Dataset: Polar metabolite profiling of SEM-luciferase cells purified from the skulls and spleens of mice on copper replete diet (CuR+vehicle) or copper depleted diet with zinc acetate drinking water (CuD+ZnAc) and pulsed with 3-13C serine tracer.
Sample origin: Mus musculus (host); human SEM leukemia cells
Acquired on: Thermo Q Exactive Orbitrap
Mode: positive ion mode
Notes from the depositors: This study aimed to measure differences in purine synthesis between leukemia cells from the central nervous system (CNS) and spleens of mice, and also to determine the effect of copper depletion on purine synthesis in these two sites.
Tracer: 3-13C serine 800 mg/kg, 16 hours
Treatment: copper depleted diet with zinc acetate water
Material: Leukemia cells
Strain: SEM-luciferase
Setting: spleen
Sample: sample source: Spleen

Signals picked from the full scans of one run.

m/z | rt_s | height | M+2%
286.192 | 122 | 4.2e5 | -
136.086 | 122 | 3.5e5 | -
481.020 | 122 | 2.9e5 | -
319.213 | 122 | 2.9e5 | -
295.200 | 123 | 5.2e5 | -
373.295 | 123 | 4.9e5 | -
81.044 | 123 | 4.7e5 | -
195.137 | 123 | 4.2e5 | -
180.174 | 123 | 3.9e5 | -
254.205 | 123 | 3.3e5 | -
303.220 | 123 | 3.1e5 | -
123.116 | 123 | 2.7e5 | -
423.252 | 123 | 2.6e5 | -
361.167 | 124 | 5.3e5 | -
368.261 | 124 | 3.7e5 | -
337.090 | 124 | 3.4e5 | -
247.221 | 124 | 3.0e5 | -
494.294 | 124 | 2.9e5 | -
275.223 | 126 | 5.6e5 | -
398.304 | 126 | 5.1e5 | -
648.224 | 126 | 2.6e5 | -
335.207 | 126 | 2.4e5 | -
348.048 | 127 | 6.0e5 | -
236.043 | 127 | 4.6e5 | -
386.213 | 127 | 4.5e5 | -
269.130 | 127 | 3.7e5 | -
191.142 | 127 | 3.0e5 | -
316.198 | 127 | 2.9e5 | -
314.184 | 127 | 2.6e5 | -
288.218 | 127 | 2.6e5 | -
109.101 | 127 | 2.5e5 | -
338.254 | 127 | 2.2e5 | -
288.244 | 128 | 4.7e5 | -
300.205 | 128 | 3.6e5 | -
273.159 | 128 | 2.9e5 | -
252.151 | 128 | 2.3e5 | -
208.168 | 129 | 5.0e5 | -
123.080 | 129 | 4.3e5 | -
250.172 | 129 | 4.0e5 | -
401.325 | 129 | 4.0e5 | -
